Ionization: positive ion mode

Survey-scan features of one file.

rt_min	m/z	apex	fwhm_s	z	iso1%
13.68	110.020	1.3e1	3	-	-
13.69	448.247	3.3e1	3	-	-
13.70	966.544	2.6e1	4	-	-
13.71	491.166	2.8e1	5	-	-
13.71	506.260	2.5e1	4	-	-
13.71	491.289	2.4e1	4	-	-
13.72	140.997	3.4e1	8	-	-
13.72	182.966	3.1e1	11	-	-
13.72	532.357	1.8e1	8	-	-
13.72	685.136	1.6e1	5	-	-
13.72	489.220	1.5e1	4	-	-
13.73	101.071	2.2e1	24	-	-
13.73	607.244	1.7e1	3	-	-
13.74	115.966	3.1e1	12	-	-
13.74	263.241	2.5e1	5	-	-
13.75	639.122	2.7e1	6	-	-
13.75	512.409	1.8e1	3	-	-
13.75	1022.475	1.5e1	3	-	-
13.76	422.379	1.7e1	10	-	-
13.76	947.537	1.2e1	6	-	-
13.77	143.960	5.0e1	10	-	-
13.78	271.100	3.0e1	4	-	-
13.78	241.882	1.4e1	4	-	-
13.78	452.384	1.6e1	3	-	-
13.78	512.224	1.4e1	2	-	-
13.78	713.187	1.3e1	7	-	-
13.79	506.249	3.6e1	6	-	-
13.79	243.885	3.5e1	9	-	-
13.79	536.191	2.0e1	4	-	-
13.79	599.407	1.7e1	12	-	-
13.79	473.249	1.5e1	4	-	-
13.79	271.592	1.2e1	6	-	-
13.80	304.973	3.3e1	10	-	-
13.80	917.522	2.7e1	10	-	-
13.80	1023.440	2.0e1	5	-	-
13.80	110.018	1.8e1	8	-	-
13.81	184.988	5.8e1	8	-	-
13.81	524.370	5.4e1	8	-	-
13.81	290.610	5.1e1	21	2	32
13.81	537.187	3.5e1	14	1	55
13.81	1021.456	3.2e1	5	1	53
13.81	542.188	2.0e1	5	-	-
13.82	223.986	2.2e1	7	-	-
13.82	538.177	1.5e1	9	-	-
13.83	291.610	2.3e1	5	-	-
13.83	540.185	4.8e1	5	-	-
13.83	545.382	1.8e1	4	-	-
13.83	319.293	1.7e1	7	-	-
13.83	245.877	1.7e1	5	-	-
13.83	512.214	1.3e1	4	-	-
13.84	578.188	3.1e1	9	-	-
13.84	790.561	1.8e1	4	-	-
13.85	466.262	6.3e1	24	-	-
13.85	435.251	1.6e1	4	-	-
13.85	100.014	1.3e1	7	-	-
13.86	417.243	5.4e1	15	-	-
13.86	746.556	1.7e1	6	-	-
13.86	338.263	1.5e1	5	-	-
13.86	685.118	1.3e1	5	-	-
13.86	528.333	1.3e1	3	-	-
13.87	113.969	1.3e1	11	-	-
13.87	256.912	1.2e1	5	-	-
13.88	271.094	4.1e1	10	-	-
13.88	186.981	3.0e1	10	-	-
13.88	137.966	1.2e1	5	-	-
13.89	491.166	2.4e1	9	-	-
13.89	165.989	1.7e1	3	-	-
13.90	417.237	4.9e1	4	-	-
13.90	639.119	2.6e1	5	-	-
13.90	284.905	1.8e1	4	-	-
13.91	337.272	6.1e1	5	-	-
13.92	452.407	2.1e1	6	-	-
13.93	270.097	4.9e1	7	-	-
13.93	117.961	1.6e1	5	-	-
13.93	424.367	1.3e1	4	-	-
13.94	399.309	1.9e1	5	-	-
13.95	143.964	4.6e1	2	-	-
13.96	113.017	3.4e1	24	-	-
13.96	115.967	2.9e1	7	-	-
13.96	165.994	2.5e1	4	-	-
13.96	394.354	1.5e1	9	-	-
13.96	101.507	1.2e1	13	-	-
13.97	110.019	2.4e1	19	-	-
13.98	570.465	1.3e1	4	-	-
13.99	284.916	1.7e1	4	-	-
13.99	448.253	1.8e1	3	-	-
14.00	313.268	1.2e1	4	-	-
14.01	140.997	4.1e1	7	-	-
14.01	600.404	2.4e1	4	-	-
14.01	142.992	2.0e1	14	-	-
14.01	113.965	1.6e1	6	-	-
14.02	145.957	2.5e1	9	-	-
14.03	143.962	5.6e1	12	-	-
14.03	417.242	4.6e1	9	-	-
14.04	100.509	6.4e1	113	-	-
14.04	526.413	1.8e1	5	-	-
14.04	165.992	1.5e1	3	-	-
14.05	263.239	5.9e1	6	-	-
14.05	115.963	3.2e1	6	-	-
14.05	158.964	1.8e1	8	-	-
14.05	570.455	1.5e1	3	-	-
14.05	245.886	1.4e1	2	-	-
14.05	599.403	4.3e1	7	-	-
14.05	818.613	1.1e1	2	-	-
14.06	111.521	5.6e1	94	-	-
14.06	115.967	3.1e1	10	-	-
14.08	140.999	4.3e1	4	-	-
14.08	112.517	3.2e1	37	-	-
14.09	243.887	4.4e1	17	-	-
14.09	270.098	3.0e1	2	-	-
14.09	338.281	2.0e1	5	-	-
14.10	452.387	3.5e1	7	-	-
14.10	312.258	2.1e1	4	-	-
14.11	448.260	3.3e1	5	-	-
14.11	101.505	1.7e1	3	-	-
14.12	617.416	2.3e1	2	-	-
14.13	541.186	2.6e1	4	-	-
14.13	399.307	1.4e1	3	-	-
14.14	505.253	6.2e1	23	-	-
14.14	457.238	1.6e1	6	-	-
14.14	408.375	1.3e1	5	-	-
14.15	355.290	4.5e1	7	-	-
14.15	101.070	3.0e1	9	-	-
14.15	100.014	2.0e1	6	-	-
14.16	355.280	4.5e1	7	-	-
14.16	245.226	3.4e1	5	-	-
14.16	333.153	2.9e1	7	-	-
14.16	506.258	1.2e1	3	-	-
14.17	658.508	2.4e1	3	-	-
14.18	225.039	1.3e1	4	-	-
14.19	443.331	1.9e1	4	-	-
14.20	141.980	4.3e1	4	-	-
14.20	397.382	2.8e1	6	-	-
14.20	235.173	1.9e1	4	-	-
14.20	142.992	1.6e1	9	-	-
14.20	245.889	1.5e1	4	-	-
14.20	109.101	1.2e1	5	-	-
14.22	270.096	4.4e1	6	-	-
14.22	417.235	4.3e1	4	-	-
14.22	182.964	3.8e1	18	-	-
14.22	639.133	2.1e1	6	-	-
14.22	101.510	1.8e1	10	-	-
14.22	491.168	1.5e1	5	-	-
14.23	138.975	1.6e1	3	-	-
14.24	422.371	1.4e1	4	-	-
14.25	482.399	1.3e1	3	-	-
14.27	539.190	5.8e1	8	-	-
14.27	712.448	2.7e1	7	-	-
14.27	365.251	1.4e1	5	-	-
14.28	466.257	4.0e1	3	-	-
14.28	101.072	2.3e1	10	-	-
14.29	337.276	5.1e1	4	-	-
14.29	355.286	3.1e1	4	-	-
14.29	223.989	2.5e1	9	-	-
14.30	733.438	4.3e1	7	-	-
14.30	263.235	3.9e1	4	-	-
14.30	582.397	2.1e1	3	-	-
14.30	496.428	1.8e1	4	-	-
14.30	507.258	1.7e1	4	-	-
14.30	526.431	1.7e1	8	-	-
14.30	233.158	1.6e1	3	-	-
14.31	302.978	2.0e1	6	-	-
14.31	466.426	1.8e1	5	-	-
14.31	100.008	1.4e1	4	-	-
14.31	468.252	1.4e1	6	-	-
14.32	141.981	4.6e1	4	-	-
14.32	317.209	3.6e1	7	-	-
14.32	632.402	1.9e1	8	-	-
14.32	665.438	1.6e1	7	-	-
14.33	539.196	6.2e1	3	-	-
14.33	337.272	5.4e1	8	-	-
14.33	140.996	4.9e1	27	-	-
14.33	597.393	3.4e1	7	-	-
14.33	352.325	3.1e1	6	-	-
14.33	598.387	2.6e1	4	-	-
14.33	654.410	1.2e1	4	-	-
14.34	672.417	6.4e1	7	1	68
14.34	186.977	3.4e1	8	-	-
14.35	271.095	2.3e1	14	-	-
14.35	382.255	1.5e1	4	-	-
14.35	398.250	1.4e1	5	-	-
14.36	581.401	5.8e1	7	1	47
14.36	540.199	1.7e1	3	-	-
14.37	181.121	1.7e1	6	-	-
14.37	384.262	1.3e1	3	-	-
14.37	313.904	1.2e1	5	-	-
14.38	337.277	4.5e1	3	-	-
14.38	223.992	2.4e1	4	-	-
14.38	101.509	1.5e1	3	-	-
14.39	115.967	2.4e1	11	-	-
14.40	290.617	1.2e1	5	-	-
14.41	243.887	5.4e1	14	-	-
14.41	467.278	3.5e1	8	-	-
14.43	145.958	2.4e1	3	-	-
14.43	424.381	1.6e1	4	-	-
14.43	448.259	3.8e1	6	-	-
14.43	485.292	2.1e1	3	-	-
14.43	377.317	1.3e1	5	-	-
14.43	117.960	1.1e1	5	-	-
14.45	302.977	3.4e1	6	-	-
